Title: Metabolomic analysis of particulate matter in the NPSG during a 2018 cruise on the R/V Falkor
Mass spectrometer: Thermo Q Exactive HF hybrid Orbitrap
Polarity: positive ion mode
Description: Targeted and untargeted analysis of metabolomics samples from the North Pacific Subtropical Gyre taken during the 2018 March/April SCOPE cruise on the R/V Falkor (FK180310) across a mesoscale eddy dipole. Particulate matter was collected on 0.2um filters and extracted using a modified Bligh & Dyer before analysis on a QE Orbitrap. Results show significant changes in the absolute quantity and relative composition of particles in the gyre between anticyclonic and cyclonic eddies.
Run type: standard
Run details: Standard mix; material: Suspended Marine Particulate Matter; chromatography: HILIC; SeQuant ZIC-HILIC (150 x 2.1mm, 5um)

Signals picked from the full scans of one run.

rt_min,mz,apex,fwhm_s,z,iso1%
10.74,360.150,8.0e5,13,1,16
10.74,282.118,6.1e5,12,1,13
10.74,372.190,5.2e5,12,-,-
10.76,94.546,3.6e5,28,-,-
10.82,90.055,3.2e5,14,-,-
10.83,133.061,1.1e6,12,1,5
10.86,333.129,1.3e7,12,1,14
10.88,104.071,1.4e7,11,1,4
10.88,86.061,2.5e6,11,1,6
10.88,87.045,2.4e6,11,1,5
10.88,69.034,3.8e5,12,-,-
10.92,244.112,3.4e5,92,-,-
10.94,245.099,8.6e5,13,2,26
11.06,345.078,2.1e6,17,1,13
11.09,94.547,3.3e5,33,-,-
11.12,106.050,8.2e5,12,-,-
11.15,141.051,5.8e6,256,-,-
11.17,140.004,8.0e5,246,-,-
11.23,158.015,6.3e5,246,-,-
11.23,353.055,6.0e5,17,1,9
11.24,95.044,4.9e5,506,-,-
11.24,94.546,3.2e5,14,-,-
11.27,190.071,4.3e6,12,1,8
11.30,172.060,5.7e5,12,-,-
11.32,130.050,3.1e6,19,-,-
11.39,113.071,3.1e5,13,-,-
11.41,176.103,2.9e6,11,1,7
11.41,159.076,2.1e6,11,1,8
11.42,84.045,1.4e6,19,1,5
11.42,102.055,4.9e5,13,-,-
11.45,148.060,8.5e6,12,1,6
11.45,94.546,3.4e5,161,-,-
11.47,211.056,5.0e5,11,1,11
11.47,252.083,2.9e5,12,-,-
11.50,285.144,1.0e6,13,2,27
11.50,399.144,9.1e5,15,-,-
11.60,198.040,3.8e5,73,-,-
11.63,372.190,4.3e5,12,-,-
11.71,134.045,7.6e5,13,1,6
11.71,184.073,6.2e5,16,1,7
11.82,355.074,3.1e5,24,-,-
11.83,155.982,6.9e5,246,-,-
11.83,163.050,5.9e5,16,-,-
11.85,168.029,8.8e6,15,1,7
11.85,176.055,3.1e6,11,1,7
11.85,158.045,1.1e6,10,1,6
11.85,112.040,3.0e5,13,-,-
11.85,76.040,3.0e5,10,-,-
11.86,94.029,3.9e5,15,-,-
11.88,139.018,2.5e6,201,-,-
11.89,97.992,2.9e6,251,-,-
11.92,197.008,6.7e5,245,-,-
12.43,142.052,7.5e5,256,-,-
13.20,291.130,7.5e5,12,1,10
13.44,143.048,8.7e5,253,-,-
13.44,137.063,3.0e5,32,-,-
13.78,118.086,8.8e5,669,-,-
13.82,242.977,3.4e5,41,-,-
13.82,284.003,2.9e5,38,1,25
13.85,236.985,2.9e5,26,-,-
13.87,250.988,1.8e7,36,-,-
13.87,268.014,1.2e6,39,-,-
13.87,179.981,5.4e5,26,1,12
13.87,223.977,4.3e5,36,-,-
13.87,161.970,3.9e5,28,1,11
13.87,384.934,3.4e5,30,-,-
13.88,202.997,9.8e6,29,1,11
13.88,276.964,4.3e6,17,1,13
13.88,221.008,2.9e6,25,1,12
13.88,350.932,2.3e6,14,1,16
13.88,218.975,1.3e6,29,1,5
13.88,292.942,9.3e5,16,-,-
13.88,420.901,6.1e5,20,1,31
13.88,593.003,4.7e5,12,-,-
13.88,252.964,4.4e5,13,1,15
13.88,496.865,3.5e5,15,1,22
13.90,133.028,6.6e6,14,-,-
13.90,465.926,4.1e6,13,1,17
13.90,391.958,2.2e6,14,1,17
13.90,248.022,2.2e6,13,-,-
13.90,580.920,1.3e6,12,1,17
13.90,317.991,1.0e6,16,1,17
13.90,695.914,8.8e5,13,1,23
13.90,368.942,7.2e5,13,1,13
13.90,363.015,6.8e5,11,-,-
13.90,294.975,6.5e5,14,1,15
13.90,478.009,4.8e5,11,-,-
13.90,481.903,3.6e5,13,-,-
13.90,367.959,3.4e5,13,-,-
13.90,448.899,2.9e5,14,-,-
13.90,293.991,2.8e5,14,-,-
13.90,810.907,2.8e5,13,1,26
13.91,230.995,6.0e5,13,-,-
13.91,135.024,3.0e5,14,-,-
13.94,265.003,1.2e6,33,-,-
13.94,494.869,7.1e5,16,-,-
13.94,366.909,5.9e5,14,-,-
13.94,137.983,3.1e5,17,-,-
14.00,94.546,3.1e5,14,-,-
14.02,251.991,3.9e5,37,-,-
14.03,244.024,6.4e6,25,1,14
14.05,260.001,8.5e5,25,1,6
14.06,94.546,3.0e5,24,-,-
14.14,74.097,3.6e6,670,-,-
14.25,312.040,5.4e5,67,-,-
14.30,296.046,1.2e6,141,-,-
14.56,94.546,2.8e5,27,-,-
14.65,181.031,2.3e6,336,1,23
14.68,155.982,5.6e5,347,-,-
14.68,197.008,5.0e5,332,-,-
14.68,313.000,4.2e5,401,1,32
14.79,189.160,3.3e5,17,1,10
14.80,140.004,5.8e5,312,-,-
14.93,225.021,5.2e5,332,-,-
15.23,133.097,6.3e5,19,1,7
15.23,116.071,3.9e5,25,-,-
15.25,163.108,3.1e5,24,1,10
15.35,94.546,3.0e5,165,-,-
15.87,179.074,2.7e5,19,1,11
15.89,170.068,1.9e6,18,2,15
15.92,158.015,5.5e5,403,-,-
16.07,239.021,4.8e5,294,-,-
16.50,97.065,3.7e5,289,-,-
16.80,147.113,5.1e5,21,1,7
16.82,130.086,3.3e5,27,-,-
16.91,72.081,3.7e5,15,-,-
17.09,199.041,3.7e5,397,-,-
17.52,175.119,3.6e6,22,1,7
17.63,94.546,2.9e5,173,-,-
18.88,118.035,3.7e5,355,-,-
19.14,237.987,2.9e5,307,-,-
19.16,118.123,3.5e5,906,1,8
20.47,118.035,3.9e5,64,-,-
20.49,102.022,4.8e5,420,-,-
20.69,101.026,4.2e5,34,-,-
20.77,100.025,3.1e6,419,1,2
20.77,61.040,7.5e5,543,-,-
21.07,96.958,5.0e5,13,-,-
21.07,80.980,3.7e5,15,1,11
21.09,122.006,3.8e6,14,1,3
21.09,137.984,2.9e5,17,-,-
21.10,163.033,3.0e5,14,-,-
21.12,123.007,5.4e5,15,1,6
21.12,284.927,4.0e5,16,1,31
21.12,244.935,3.6e5,14,1,27
21.13,120.972,4.3e6,14,1,13
21.13,162.929,7.8e5,18,-,-
21.15,136.950,3.5e5,16,-,-
21.16,202.922,1.1e6,27,-,-
21.18,424.851,5.7e5,10,-,-
21.19,186.944,8.2e6,27,1,12
21.19,64.016,2.1e6,7,-,-
21.19,272.970,5.8e5,22,-,-
21.19,308.886,5.5e5,26,-,-
21.21,292.908,6.1e6,25,1,14
21.21,226.936,5.9e6,26,1,13
21.21,358.880,4.0e6,25,1,15
21.21,398.872,2.2e6,25,1,19
21.21,530.815,1.2e6,15,-,-
21.21,332.901,8.0e5,25,1,16
21.21,128.876,5.7e5,4,-,-
21.21,129.029,4.0e5,6,-,-
21.22,268.893,7.9e5,27,-,-
21.25,465.846,5.6e5,22,-,-
21.25,374.858,4.5e5,25,-,-
21.25,531.817,3.8e5,22,-,-
21.25,400.870,3.8e5,22,-,-
21.27,252.916,4.2e5,21,-,-
21.30,602.849,3.0e5,15,-,-
21.30,571.810,2.8e5,21,-,-
21.31,464.844,2.7e6,23,-,-
21.31,120.972,2.1e6,6,-,-
21.31,676.773,6.7e5,21,-,-
21.31,236.072,3.6e5,17,-,-
21.31,413.874,2.9e5,17,-,-
21.31,455.845,2.8e5,18,-,-
21.31,94.546,2.8e5,9,-,-
21.31,637.782,2.8e5,22,-,-
21.31,546.793,2.7e5,17,-,-
21.31,638.777,2.7e5,20,-,-
21.33,504.836,4.8e5,22,-,-
21.33,128.876,4.3e5,14,-,-
21.33,706.841,2.7e5,11,-,-
21.36,633.349,5.6e5,11,-,-
21.36,170.950,4.6e5,20,-,-
21.36,634.851,3.4e5,19,-,-
21.37,738.812,4.0e6,16,-,-
21.37,341.885,1.6e6,19,-,-
21.37,319.904,8.8e5,18,-,-
21.37,169.980,5.2e5,19,-,-
21.37,466.856,4.8e5,9,-,-
21.37,528.887,4.8e5,19,-,-
21.37,572.808,3.7e5,20,-,-
21.37,689.773,3.4e5,11,-,-
21.37,686.831,3.2e5,11,-,-
21.37,572.851,3.0e5,17,-,-
21.37,413.860,2.9e5,14,-,-
21.37,834.285,2.8e5,13,-,-
21.38,275.914,2.1e6,20,-,-
21.38,769.812,2.1e6,15,-,-
21.38,354.895,2.0e6,17,-,-
21.38,720.776,1.7e6,16,-,-
21.38,760.793,1.6e6,16,-,-
21.38,864.784,1.2e6,11,-,-
21.38,707.811,1.1e6,14,1,28
21.38,742.755,9.8e5,18,-,-
21.38,844.774,8.0e5,17,-,-
21.38,729.793,6.9e5,15,-,-
21.38,675.340,6.3e5,15,2,56
21.38,553.814,5.8e5,16,-,-
21.38,771.783,5.4e5,13,-,-
21.38,802.782,5.3e5,13,-,-
21.38,843.304,4.4e5,10,-,-
21.38,593.832,4.0e5,15,-,-
21.38,823.796,3.5e5,17,-,-
21.38,706.340,2.9e5,15,-,-
21.40,297.922,6.8e5,19,-,-
21.40,801.815,6.1e5,18,-,-
21.40,611.869,4.9e5,17,-,-
21.40,382.904,3.2e5,17,-,-
21.40,779.833,2.8e5,15,-,-
21.41,64.016,5.3e6,17,-,-
21.41,129.957,4.3e6,22,-,-
21.41,747.830,9.4e5,14,-,-
21.41,561.829,6.9e5,15,-,-
21.41,594.801,5.8e5,12,-,-
21.41,381.904,5.7e5,18,-,-
21.41,875.775,4.9e5,12,-,-
21.41,695.851,4.0e5,17,-,-
21.41,759.822,3.5e5,10,-,-
21.41,793.764,3.0e5,15,-,-
21.41,666.320,3.0e5,17,2,49
21.41,697.322,2.9e5,15,-,-
21.43,420.867,2.8e6,17,-,-
21.43,842.803,1.7e6,16,-,-
21.43,612.838,1.7e6,17,1,11
21.43,447.850,9.6e5,18,-,-
21.43,549.869,6.4e5,18,-,-
21.43,169.949,5.9e5,21,-,-
21.43,499.828,5.5e5,14,-,-
21.43,873.803,4.9e5,14,-,-
21.43,885.796,3.6e5,13,-,-
21.43,866.758,2.8e5,10,-,-
21.44,812.304,4.8e5,14,2,75
21.44,526.834,3.5e5,17,-,-
21.46,212.936,5.2e6,21,-,-
21.46,130.958,2.5e6,22,-,-
21.46,758.821,2.4e6,14,-,-
21.46,94.046,2.2e6,8,-,-
21.46,780.802,1.4e6,15,-,-
21.46,550.837,1.0e6,13,-,-
21.46,698.766,8.4e5,14,-,-
21.46,728.322,5.4e5,14,2,57
21.46,739.814,4.5e5,14,-,-
21.46,813.775,4.2e5,16,-,-
21.46,855.764,3.9e5,11,-,-
21.46,128.576,3.9e5,15,-,-
21.46,129.333,3.4e5,14,-,-
21.46,739.312,3.0e5,17,-,-
21.46,824.765,2.9e5,6,-,-
21.46,294.952,2.7e5,24,-,-
21.47,128.954,3.7e8,22,-,-
21.47,274.910,8.3e7,20,-,-
21.47,380.874,2.5e7,19,1,4
21.47,318.900,2.0e7,20,-,-
21.47,296.918,1.5e7,20,-,-
21.47,402.882,1.4e7,19,1,6
21.47,526.883,1.0e7,20,1,8
21.47,486.865,9.7e6,18,1,8
21.47,486.839,9.6e6,18,1,5
21.47,380.900,9.5e6,20,-,-
21.47,632.847,9.0e6,18,1,10
21.47,548.865,8.5e6,18,-,-
21.47,552.811,8.4e6,17,-,-
21.47,716.830,8.1e6,16,1,10
21.47,208.938,6.5e6,20,-,-
21.47,800.812,5.2e6,18,-,-
21.47,314.903,4.8e6,20,-,-
21.47,592.829,4.7e6,18,-,-
21.47,610.865,4.5e6,18,-,-
21.47,694.848,4.1e6,18,-,-
21.47,636.794,3.2e6,16,-,-
21.47,658.775,3.1e6,16,1,11
21.47,822.793,2.7e6,16,-,-
21.47,778.830,2.6e6,17,-,-
21.47,685.829,2.5e6,15,-,-
21.47,727.820,2.4e6,15,-,-
21.47,884.794,2.4e6,16,-,-
21.47,358.892,2.3e6,18,-,-
21.47,590.856,1.9e6,16,1,12
21.47,811.802,1.7e6,15,1,21
21.47,853.794,1.5e6,15,1,16
21.47,782.775,1.5e6,16,-,-
21.47,442.901,1.4e6,20,-,-
21.47,705.839,1.3e6,16,-,-
21.47,804.758,1.2e6,15,1,13
21.47,276.914,1.2e6,20,-,-
21.47,539.847,1.1e6,14,-,-
21.47,791.793,9.4e5,15,-,-
21.47,862.812,8.9e5,18,1,18
21.47,718.801,8.4e5,14,-,-
21.47,634.819,8.2e5,14,-,-
21.47,789.821,8.0e5,14,-,-
21.47,466.842,7.9e5,20,-,-
21.47,831.812,7.4e5,13,-,-
21.47,435.855,6.8e5,16,-,-
21.47,770.313,6.5e5,11,2,64
21.47,583.811,6.2e5,13,-,-
21.47,759.323,5.8e5,14,-,-
21.47,625.796,5.5e5,17,-,-
21.47,854.295,5.3e5,11,-,-
21.47,398.885,5.2e5,17,-,-
21.47,602.349,5.1e5,6,-,-
21.47,686.331,5.0e5,14,-,-
21.47,667.794,5.0e5,13,-,-
21.47,740.782,4.9e5,13,-,-
21.47,372.893,4.7e5,22,-,-
21.47,613.339,3.4e5,17,2,55
21.47,298.922,3.2e5,20,-,-
21.47,677.311,2.8e5,9,2,129
21.49,234.918,9.9e7,21,1,3
21.49,168.946,5.0e7,21,-,-
21.49,62.982,4.3e7,23,-,-
21.49,340.882,4.2e7,20,-,-
21.49,446.846,1.8e7,18,-,-
21.49,424.864,1.1e7,18,1,6
21.49,464.883,9.4e6,19,1,7
21.49,570.847,8.0e6,18,1,8
21.49,654.829,6.7e6,17,1,9
21.49,508.847,6.0e6,18,1,8
21.49,252.928,4.7e6,19,-,-
21.49,676.811,4.1e6,15,1,9
21.49,530.831,3.7e6,16,1,5
21.49,614.812,3.7e6,17,1,8
21.49,358.918,3.5e6,20,1,6
21.49,592.803,2.9e6,17,-,-
21.49,674.839,2.9e6,17,-,-
21.49,698.794,2.6e6,16,1,9
21.49,643.838,2.6e6,15,1,11
21.49,601.847,2.1e6,16,-,-
21.49,120.972,1.8e6,8,-,-
21.49,581.838,1.6e6,15,-,-
21.49,696.820,1.6e6,15,1,15
21.49,570.809,1.5e6,22,-,-
21.49,665.820,1.3e6,15,-,-
21.49,623.829,1.3e6,16,-,-
21.49,559.856,1.3e6,18,-,-
21.49,764.739,1.2e6,14,1,13
21.49,663.848,1.2e6,16,1,15
21.49,541.818,1.1e6,16,-,-
21.49,749.802,1.1e6,14,1,18
21.49,528.856,9.7e5,16,-,-
21.49,826.739,9.2e5,15,-,-
21.49,603.818,8.9e5,16,-,-
21.49,342.886,8.9e5,18,-,-
21.49,833.784,7.2e5,15,-,-
21.49,656.801,7.1e5,13,-,-
21.49,477.842,7.0e5,16,-,-
21.49,605.792,6.5e5,12,-,-
21.49,645.809,6.2e5,16,-,-
21.49,687.801,5.9e5,15,-,-
21.49,517.865,5.7e5,15,-,-
21.49,579.865,5.5e5,12,-,-
21.49,717.331,5.3e5,17,-,-
21.49,320.904,4.8e5,18,-,-
21.49,448.850,4.7e5,17,-,-
21.49,444.854,4.5e5,15,-,-
21.49,801.313,4.5e5,14,-,-
21.49,393.864,4.4e5,15,-,-
21.49,644.340,4.3e5,14,2,68
21.49,591.358,4.0e5,15,2,54
21.49,550.869,3.7e5,17,-,-
21.49,455.864,3.7e5,15,-,-
21.49,655.331,3.5e5,14,-,-
21.49,532.813,3.4e5,5,-,-
21.49,748.331,3.0e5,11,-,-
21.50,621.856,1.2e6,18,1,12
21.50,497.856,8.5e5,16,-,-
21.50,519.838,7.3e5,16,-,-
21.50,709.783,5.4e5,15,-,-
21.50,678.775,4.4e5,17,-,-
21.50,781.303,4.1e5,5,-,-
21.50,843.805,2.9e5,16,-,-
21.50,823.294,2.9e5,14,-,-
21.50,664.349,2.9e5,15,2,63
21.50,751.774,2.8e5,11,-,-
21.52,111.092,1.1e7,3,-,-
21.52,110.072,1.9e6,5,-,-
21.52,82.538,9.9e5,8,-,-
21.53,87.092,1.4e7,3,-,-
21.53,99.075,1.4e6,5,-,-
21.53,113.108,1.1e6,4,-,-
21.53,144.113,8.2e5,3,-,-
21.53,101.108,6.0e5,3,-,-
21.53,130.134,4.0e5,3,-,-
21.53,96.056,3.8e5,5,-,-
21.53,138.066,3.4e5,4,-,-
